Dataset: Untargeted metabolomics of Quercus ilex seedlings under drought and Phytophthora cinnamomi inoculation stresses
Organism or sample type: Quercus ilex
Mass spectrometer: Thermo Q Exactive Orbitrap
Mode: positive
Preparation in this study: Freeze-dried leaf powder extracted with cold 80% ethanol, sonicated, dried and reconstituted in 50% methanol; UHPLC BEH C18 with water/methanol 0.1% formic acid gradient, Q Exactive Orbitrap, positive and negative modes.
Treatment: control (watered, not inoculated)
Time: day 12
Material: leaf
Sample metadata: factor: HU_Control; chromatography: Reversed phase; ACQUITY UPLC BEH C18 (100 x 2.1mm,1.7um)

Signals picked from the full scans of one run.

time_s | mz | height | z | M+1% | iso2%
8 | 109.0282 | 1.3e6 | - | - | -
10 | 85.0282 | 1.4e6 | - | - | -
12 | 116.9856 | 2.8e6 | - | - | -
12 | 118.0860 | 6.6e6 | 1 | 6 | -
12 | 167.9712 | 2.4e6 | - | - | -
17 | 116.9856 | 2.8e6 | - | - | -
21 | 161.9692 | 3.2e6 | 1 | 3 | 36
21 | 175.9848 | 2.6e6 | - | - | -
21 | 116.9716 | 1.7e6 | - | - | -
22 | 196.0025 | 3.6e6 | - | - | -
22 | 132.9580 | 3.4e6 | - | - | -
22 | 104.9631 | 3.4e6 | - | - | -
22 | 141.9584 | 2.8e6 | - | - | -
22 | 150.9685 | 2.2e6 | - | - | -
22 | 118.9787 | 1.6e6 | - | - | -
22 | 164.9841 | 1.5e6 | - | - | -
22 | 191.9715 | 4.2e6 | - | - | -
22 | 205.9873 | 1.3e6 | - | - | -
23 | 198.9849 | 1.2e7 | 1 | 10 | 15
23 | 149.0022 | 1.1e7 | - | - | -
23 | 184.9692 | 1.1e7 | 1 | 10 | 22
23 | 111.0230 | 1.0e7 | - | - | -
23 | 121.0074 | 6.5e6 | - | - | -
23 | 139.0178 | 4.7e6 | - | - | -
23 | 216.9954 | 3.5e6 | - | - | -
23 | 93.0124 | 3.0e6 | - | - | -
23 | 153.0330 | 2.8e6 | - | - | -
23 | 167.0127 | 2.4e6 | - | - | -
23 | 185.0056 | 2.1e6 | - | - | -
23 | 135.0230 | 1.5e6 | - | - | -
23 | 163.0178 | 1.5e6 | - | - | -
23 | 181.0283 | 1.3e6 | - | - | -
23 | 125.9859 | 1.1e7 | - | - | -
23 | 202.9799 | 4.4e6 | - | - | -
23 | 170.9899 | 3.1e6 | - | - | -
23 | 270.9545 | 3.0e6 | - | - | -
23 | 156.9743 | 1.7e6 | - | - | -
23 | 207.9851 | 1.4e6 | - | - | -
23 | 135.0384 | 8.5e6 | - | - | -
23 | 284.9702 | 3.5e6 | - | - | -
23 | 192.9771 | 2.2e6 | - | - | -
23 | 298.9859 | 1.5e6 | - | - | -
23 | 249.9616 | 1.3e6 | - | - | -
24 | 206.9926 | 2.4e6 | - | - | -
24 | 138.9912 | 1.6e6 | - | - | -
24 | 188.0399 | 1.5e6 | - | - | -
24 | 268.9473 | 7.2e6 | - | - | -
24 | 73.0132 | 6.0e6 | - | - | -
24 | 236.9939 | 4.5e6 | - | - | -
24 | 70.9976 | 3.0e6 | - | - | -
24 | 414.9536 | 3.0e6 | - | - | -
24 | 239.9660 | 2.8e6 | - | - | -
24 | 103.9662 | 2.8e6 | - | - | -
24 | 163.9507 | 2.4e6 | - | - | -
24 | 304.9685 | 1.7e6 | - | - | -
24 | 143.9965 | 1.2e7 | - | - | -
24 | 100.0241 | 1.2e7 | - | - | -
24 | 160.0451 | 1.1e7 | 1 | 7 | 16
24 | 124.0143 | 1.1e7 | 1 | 7 | -
24 | 135.9560 | 1.0e7 | - | - | -
24 | 152.0456 | 9.9e6 | 1 | 11 | -
24 | 249.9361 | 9.4e6 | 1 | 17 | 17
24 | 248.9763 | 8.9e6 | 1 | 10 | 20
24 | 82.0135 | 7.8e6 | 1 | 13 | 18
24 | 166.0247 | 6.5e6 | 1 | 12 | -
24 | 152.0092 | 5.5e6 | - | - | -
24 | 223.9885 | 5.4e6 | - | - | -
24 | 109.0343 | 5.3e6 | - | - | -
24 | 277.9674 | 3.9e6 | - | - | -
24 | 330.9304 | 3.7e6 | - | - | -
24 | 231.0345 | 3.7e6 | - | - | -
24 | 166.9861 | 3.4e6 | - | - | -
24 | 183.9626 | 3.3e6 | - | - | -
24 | 184.9595 | 3.3e6 | - | - | -
24 | 173.0655 | 3.2e6 | - | - | -
24 | 177.9664 | 3.1e6 | - | - | -
24 | 171.9913 | 3.1e6 | - | - | -
24 | 402.9355 | 3.0e6 | - | - | -
24 | 174.0243 | 2.8e6 | - | - | -
24 | 262.9918 | 2.8e6 | - | - | -
24 | 144.9806 | 2.5e6 | - | - | -
24 | 269.9481 | 2.4e6 | - | - | -
24 | 181.0015 | 2.1e6 | - | - | -
24 | 225.9861 | 1.8e6 | - | - | -
24 | 261.9188 | 1.7e6 | - | - | -
24 | 328.9684 | 1.6e6 | - | - | -
24 | 213.0239 | 1.4e6 | - | - | -
24 | 346.9792 | 1.3e6 | - | - | -
24 | 469.9140 | 1.3e6 | - | - | -
24 | 177.0066 | 1.3e6 | - | - | -
24 | 144.9477 | 1.3e6 | - | - | -
24 | 222.9846 | 1.3e6 | - | - | -
24 | 263.9517 | 1.2e7 | 1 | 17 | 18
24 | 114.0397 | 1.2e7 | 1 | 14 | 16
24 | 286.9581 | 1.1e7 | - | - | -
24 | 172.9875 | 8.8e6 | - | - | -
24 | 129.0029 | 8.2e6 | 1 | 15 | 24
24 | 256.0147 | 7.5e6 | 1 | 26 | 37
24 | 198.9395 | 6.5e6 | 1 | 16 | 14
24 | 300.9737 | 6.5e6 | 1 | 33 | 31
24 | 115.9882 | 5.6e6 | - | - | -
24 | 159.0498 | 4.6e6 | - | - | -
24 | 382.9273 | 4.3e6 | - | - | -
24 | 254.9414 | 3.5e6 | - | - | -
24 | 99.9348 | 3.4e6 | - | - | -
24 | 162.0298 | 3.2e6 | - | - | -
24 | 88.9523 | 3.0e6 | - | - | -
24 | 156.0502 | 2.7e6 | - | - | -
24 | 401.9392 | 2.7e6 | - | - | -
24 | 170.0294 | 2.6e6 | - | - | -
24 | 384.9248 | 2.2e6 | - | - | -
24 | 254.9324 | 2.1e6 | - | - | -
24 | 145.9403 | 2.1e6 | - | - | -
24 | 261.0451 | 2.0e6 | - | - | -
24 | 240.9167 | 2.0e6 | - | - | -
24 | 258.9276 | 2.0e6 | - | - | -
24 | 229.8925 | 1.9e6 | - | - | -
24 | 299.9005 | 1.8e6 | - | - | -
24 | 224.9893 | 1.7e6 | - | - | -
24 | 251.0094 | 1.7e6 | - | - | -
24 | 260.9937 | 1.5e6 | - | - | -
24 | 284.9250 | 1.5e6 | - | - | -
24 | 138.9889 | 1.4e6 | - | - | -
24 | 470.9119 | 1.4e6 | - | - | -
24 | 302.9356 | 1.3e6 | - | - | -
25 | 182.9618 | 1.2e7 | - | - | -
25 | 234.9607 | 1.1e7 | 1 | 13 | 16
25 | 70.9794 | 7.3e6 | - | - | -
25 | 115.0238 | 7.2e6 | - | - | -
25 | 251.1596 | 5.2e6 | - | - | -
25 | 288.9552 | 5.0e6 | 1 | 27 | -
25 | 400.9380 | 4.9e6 | - | - | -
25 | 112.9666 | 4.1e6 | - | - | -
25 | 272.9521 | 3.9e6 | - | - | -
25 | 106.9629 | 3.7e6 | - | - | -
25 | 287.9588 | 3.7e6 | - | - | -
25 | 89.1070 | 3.7e6 | - | - | -
25 | 222.9783 | 3.6e6 | - | - | -
25 | 174.0608 | 3.2e6 | - | - | -
25 | 127.0342 | 3.2e6 | - | - | -
25 | 249.0450 | 3.1e6 | - | - | -
25 | 247.9031 | 2.9e6 | - | - | -
25 | 270.9449 | 2.8e6 | - | - | -
25 | 72.0805 | 2.8e6 | - | - | -
25 | 398.9050 | 2.6e6 | 1 | 37 | 59
25 | 383.9284 | 2.5e6 | - | - | -
25 | 344.9459 | 2.5e6 | - | - | -
25 | 286.9679 | 2.2e6 | - | - | -
25 | 312.9196 | 2.1e6 | - | - | -
25 | 124.0242 | 2.1e6 | - | - | -
25 | 314.9529 | 2.0e6 | - | - | -
25 | 496.9077 | 2.0e6 | - | - | -
25 | 155.0291 | 1.8e6 | - | - | -
25 | 332.9277 | 1.8e6 | - | - | -
25 | 213.9147 | 1.8e6 | - | - | -
25 | 77.0081 | 1.6e6 | - | - | -
25 | 416.9517 | 1.6e6 | - | - | -
25 | 498.9060 | 1.6e6 | - | - | -
25 | 151.9494 | 1.4e6 | - | - | -
25 | 403.9369 | 1.4e6 | - | - | -
25 | 109.0048 | 1.3e6 | - | - | -
25 | 153.9481 | 1.3e6 | - | - | -
25 | 415.9549 | 2.2e6 | - | - | -
25 | 332.9634 | 2.0e6 | - | - | -
25 | 256.9294 | 1.7e6 | - | - | -
25 | 317.9111 | 1.7e6 | - | - | -
25 | 468.9129 | 1.5e6 | - | - | -
25 | 124.9734 | 1.4e6 | - | - | -
25 | 130.0859 | 3.5e6 | - | - | -
25 | 199.1074 | 2.2e6 | - | - | -
25 | 168.9954 | 1.8e6 | - | - | -
26 | 204.9567 | 6.9e6 | - | - | -
26 | 334.9105 | 3.5e6 | - | - | -
26 | 154.9795 | 3.0e6 | - | - | -
26 | 136.9693 | 2.5e6 | - | - | -
26 | 152.9468 | 1.3e6 | - | - | -
26 | 304.8916 | 1.2e7 | - | - | -
26 | 320.8655 | 1.0e7 | - | - | -
26 | 288.9177 | 8.7e6 | 1 | 15 | -
26 | 235.0563 | 8.2e6 | - | - | -
26 | 236.9042 | 7.1e6 | - | - | -
26 | 372.8789 | 4.6e6 | - | - | -
26 | 189.1593 | 4.2e6 | - | - | -
26 | 220.9301 | 3.8e6 | - | - | -
26 | 272.9437 | 3.7e6 | - | - | -
26 | 356.9051 | 3.3e6 | - | - | -
26 | 388.8529 | 3.3e6 | - | - | -
26 | 238.9022 | 1.8e6 | - | - | -
26 | 228.9087 | 1.5e6 | - | - | -
26 | 206.8855 | 1.2e7 | - | - | -
26 | 326.8862 | 1.1e7 | - | - | -
26 | 342.8601 | 1.0e7 | - | - | -
26 | 226.9510 | 1.0e7 | - | - | -
26 | 410.8474 | 9.0e6 | - | - | -
26 | 276.8709 | 8.5e6 | - | - | -
26 | 394.8734 | 7.7e6 | - | - | -
26 | 478.8346 | 6.9e6 | - | - | -
26 | 266.1593 | 6.8e6 | 1 | 10 | -
26 | 260.8970 | 6.5e6 | - | - | -
26 | 197.1006 | 6.5e6 | 1 | 8 | -
26 | 426.8212 | 6.1e6 | - | - | -
26 | 494.8085 | 5.9e6 | - | - | -
26 | 251.0302 | 5.9e6 | - | - | -
26 | 158.9637 | 5.5e6 | - | - | -
26 | 310.9123 | 5.2e6 | - | - | -
26 | 358.8339 | 4.4e6 | - | - | -
26 | 462.8606 | 4.1e6 | - | - | -
26 | 378.8995 | 3.8e6 | - | - | -
26 | 185.0417 | 3.2e6 | - | - | -
26 | 218.0421 | 3.2e6 | - | - | -
26 | 192.9097 | 3.1e6 | - | - | -
26 | 208.8836 | 2.8e6 | - | - | -
26 | 244.9231 | 2.4e6 | - | - | -
26 | 108.9484 | 1.4e6 | - | - | -
26 | 123.9276 | 1.3e6 | - | - | -
27 | 196.8680 | 1.7e6 | - | - | -
27 | 262.0682 | 1.4e6 | - | - | -
27 | 201.0156 | 1.3e6 | - | - | -
27 | 112.8954 | 1.1e7 | - | - | -
27 | 225.0341 | 1.0e7 | - | - | -
27 | 287.0135 | 8.8e6 | - | - | -
27 | 249.0449 | 8.8e6 | - | - | -
27 | 196.8776 | 6.1e6 | - | - | -
27 | 180.9035 | 6.0e6 | - | - | -
27 | 177.0243 | 2.4e6 | - | - | -
27 | 212.8513 | 2.2e6 | - | - | -
27 | 266.0917 | 9.1e6 | - | - | -
27 | 274.0890 | 7.7e6 | - | - | -
27 | 169.0579 | 6.8e6 | - | - | -
27 | 158.9216 | 6.0e6 | - | - | -
27 | 171.0162 | 5.9e6 | - | - | -
27 | 185.0321 | 4.7e6 | - | - | -
27 | 174.8955 | 4.3e6 | - | - | -
27 | 142.9477 | 4.1e6 | - | - | -
28 | 337.1710 | 7.6e6 | - | - | -
28 | 122.0809 | 7.4e6 | - | - | -
28 | 335.1517 | 4.9e6 | - | - | -
28 | 221.0414 | 4.3e6 | - | - | -
28 | 176.1160 | 4.1e6 | - | - | -
28 | 293.0838 | 3.4e6 | - | - | -
28 | 224.1123 | 3.1e6 | - | - | -
28 | 309.0578 | 2.6e6 | - | - | -
28 | 76.0391 | 1.4e6 | - | - | -
28 | 189.0365 | 8.5e6 | - | - | -
28 | 258.1443 | 5.8e6 | - | - | -
28 | 455.1151 | 5.7e6 | - | - | -
28 | 245.0739 | 5.3e6 | - | - | -
28 | 213.0963 | 4.9e6 | - | - | -
28 | 254.1229 | 4.6e6 | - | - | -
28 | 277.0315 | 4.1e6 | - | - | -
28 | 543.1312 | 2.2e6 | - | - | -
28 | 87.0551 | 2.1e6 | - | - | -
28 | 86.0598 | 2.1e6 | - | - | -
28 | 152.0914 | 1.9e6 | - | - | -
28 | 289.1025 | 1.9e6 | - | - | -
28 | 318.1291 | 1.9e6 | - | - | -
28 | 250.1644 | 1.9e6 | - | - | -
28 | 110.0710 | 1.8e6 | - | - | -
28 | 235.0208 | 1.8e6 | - | - | -
28 | 235.0781 | 1.6e6 | - | - | -
28 | 143.0812 | 1.2e7 | - | - | -
28 | 166.0529 | 1.2e7 | - | - | -
28 | 270.1178 | 1.2e7 | - | - | -
28 | 134.0444 | 1.1e7 | - | - | -
28 | 304.1497 | 8.3e6 | - | - | -
28 | 295.1130 | 8.1e6 | - | - | -
28 | 261.0575 | 8.0e6 | - | - | -
28 | 176.1025 | 7.8e6 | - | - | -
28 | 266.1229 | 7.7e6 | - | - | -
28 | 73.0282 | 7.4e6 | - | - | -
28 | 439.1413 | 7.2e6 | - | - | -
28 | 81.0333 | 7.2e6 | - | - | -
28 | 258.1096 | 6.6e6 | - | - | -
28 | 159.0643 | 6.5e6 | - | - | -
28 | 225.0153 | 6.4e6 | - | - | -
28 | 183.0859 | 6.3e6 | - | - | -
28 | 441.0994 | 5.8e6 | - | - | -
28 | 275.1232 | 5.7e6 | - | - | -
28 | 342.1388 | 4.9e6 | - | - | -
28 | 159.0760 | 4.6e6 | - | - | -
28 | 343.1228 | 4.6e6 | - | - | -
28 | 141.0655 | 4.6e6 | - | - | -
28 | 527.1570 | 4.5e6 | - | - | -
28 | 345.1384 | 4.0e6 | - | - | -
28 | 425.1045 | 3.8e6 | - | - | -
28 | 223.0808 | 3.3e6 | - | - | -
28 | 194.1019 | 3.1e6 | - | - | -
28 | 300.1284 | 2.9e6 | - | - | -
28 | 169.0491 | 2.9e6 | - | - | -
28 | 221.1127 | 2.9e6 | - | - | -
28 | 74.0598 | 2.7e6 | - | - | -
28 | 118.0608 | 2.6e6 | - | - | -
28 | 432.1703 | 2.4e6 | - | - | -
28 | 448.1652 | 1.6e6 | - | - | -
29 | 305.1338 | 1.2e7 | - | - | -
29 | 132.0652 | 1.2e7 | - | - | -
29 | 293.0628 | 1.0e7 | - | - | -
29 | 307.0999 | 1.0e7 | - | - | -
29 | 360.1492 | 9.4e6 | - | - | -
29 | 84.0441 | 8.3e6 | - | - | -
29 | 153.0754 | 8.3e6 | - | - | -
29 | 289.0912 | 8.3e6 | - | - | -
29 | 234.0966 | 7.1e6 | - | - | -
29 | 264.1072 | 6.8e6 | - | - | -
29 | 223.0919 | 6.6e6 | - | - | -
29 | 202.0706 | 6.5e6 | - | - | -
29 | 268.1022 | 5.8e6 | - | - | -
29 | 271.0807 | 5.1e6 | - | - | -
29 | 490.1754 | 4.3e6 | - | - | -
29 | 250.0915 | 4.1e6 | - | - | -
29 | 296.1335 | 4.1e6 | - | - | -
29 | 185.0443 | 3.6e6 | - | - | -
29 | 344.1544 | 3.5e6 | - | - | -
29 | 257.1125 | 3.5e6 | - | - | -
29 | 91.0387 | 3.5e6 | - | - | -
29 | 273.0964 | 3.4e6 | - | - | -
29 | 125.0594 | 3.2e6 | - | - | -
29 | 273.0635 | 3.1e6 | - | - | -
29 | 167.0335 | 2.7e6 | - | - | -
29 | 235.0919 | 2.6e6 | - | - | -
29 | 208.0811 | 2.5e6 | - | - | -
29 | 184.0713 | 2.4e6 | - | - | -
29 | 335.0943 | 2.3e6 | - | - | -
29 | 247.0806 | 2.2e6 | - | - | -
29 | 462.1808 | 2.1e6 | - | - | -
29 | 309.1178 | 2.1e6 | - | - | -
29 | 70.0366 | 2.1e6 | - | - | -
29 | 241.1024 | 1.7e6 | - | - | -
29 | 474.1806 | 1.7e6 | - | - | -
29 | 88.0391 | 1.6e6 | - | - | -
29 | 296.0972 | 1.6e6 | - | - | -
29 | 177.0866 | 1.6e6 | - | - | -
29 | 114.0546 | 1.4e6 | - | - | -
29 | 161.0804 | 1.3e6 | - | - | -
29 | 115.0387 | 1.2e7 | - | - | -
29 | 191.1022 | 1.2e7 | - | - | -
29 | 126.0659 | 1.2e7 | - | - | -
29 | 87.0438 | 9.6e6 | - | - | -
29 | 113.0706 | 7.9e6 | - | - | -
29 | 113.0230 | 7.7e6 | - | - | -
29 | 123.0550 | 6.6e6 | - | - | -
29 | 93.0544 | 5.6e6 | - | - | -
29 | 178.0706 | 4.5e6 | - | - | -
29 | 272.0873 | 4.4e6 | - | - | -
29 | 377.1044 | 4.1e6 | - | - | -
29 | 141.0179 | 4.0e6 | - | - | -
29 | 128.0703 | 4.0e6 | - | - | -
29 | 132.0764 | 3.9e6 | - | - | -
29 | 105.0544 | 3.7e6 | - | - | -
29 | 159.0284 | 3.5e6 | - | - | -
29 | 179.0546 | 2.8e6 | - | - | -
29 | 123.0649 | 2.7e6 | - | - | -
29 | 155.0335 | 2.3e6 | - | - | -
29 | 322.1497 | 2.2e6 | - | - | -
29 | 280.1021 | 2.1e6 | - | - | -
29 | 217.0813 | 1.8e6 | - | - | -
29 | 236.1123 | 1.7e6 | - | - | -
29 | 272.1123 | 1.7e6 | - | - | -
29 | 326.1438 | 1.5e6 | - | - | -
29 | 199.0799 | 1.4e6 | - | - | -
29 | 357.1384 | 9.5e6 | - | - | -
29 | 264.0708 | 8.8e6 | - | - | -
29 | 70.0649 | 8.4e6 | - | - | -
29 | 161.0916 | 7.5e6 | - | - | -
29 | 174.0393 | 6.2e6 | - | - | -
29 | 144.0652 | 5.6e6 | - | - | -
29 | 103.0387 | 5.6e6 | - | - | -
29 | 186.0757 | 4.8e6 | - | - | -
29 | 322.1412 | 3.8e6 | - | - | -
29 | 257.0685 | 3.6e6 | - | - | -
29 | 355.1230 | 3.4e6 | - | - | -
29 | 287.1231 | 3.1e6 | - | - | -
29 | 90.0911 | 2.9e6 | - | - | -
29 | 161.0441 | 2.7e6 | - | - | -
29 | 203.1137 | 2.6e6 | - | - | -
29 | 117.0673 | 2.4e6 | - | - | -
29 | 368.1544 | 2.1e6 | - | - | -
29 | 312.1285 | 1.9e6 | - | - | -
29 | 219.0970 | 1.9e6 | - | - | -
29 | 372.1494 | 1.8e6 | - | - | -
29 | 75.0438 | 1.7e6 | - | - | -
29 | 391.1414 | 1.7e6 | - | - | -
29 | 216.0860 | 1.5e6 | - | - | -
29 | 210.0391 | 1.5e6 | - | - | -
29 | 285.1177 | 1.4e6 | - | - | -
29 | 266.0865 | 1.3e6 | - | - | -
29 | 319.1001 | 1.3e6 | - | - | -
29 | 229.0814 | 1.1e7 | - | - | -
29 | 167.0918 | 1.1e7 | - | - | -
29 | 205.0815 | 9.5e6 | - | - | -
29 | 259.1284 | 9.1e6 | - | - | -
29 | 256.0810 | 8.6e6 | - | - | -
29 | 244.0923 | 8.5e6 | - | - | -
29 | 302.1341 | 8.3e6 | 1 | 13 | -
29 | 190.1433 | 7.4e6 | - | - | -
29 | 218.1018 | 7.3e6 | - | - | -
29 | 385.1332 | 7.3e6 | - | - | -
29 | 229.1178 | 7.3e6 | - | - | -
29 | 137.0586 | 7.1e6 | - | - | -
29 | 205.1178 | 7.1e6 | - | - | -
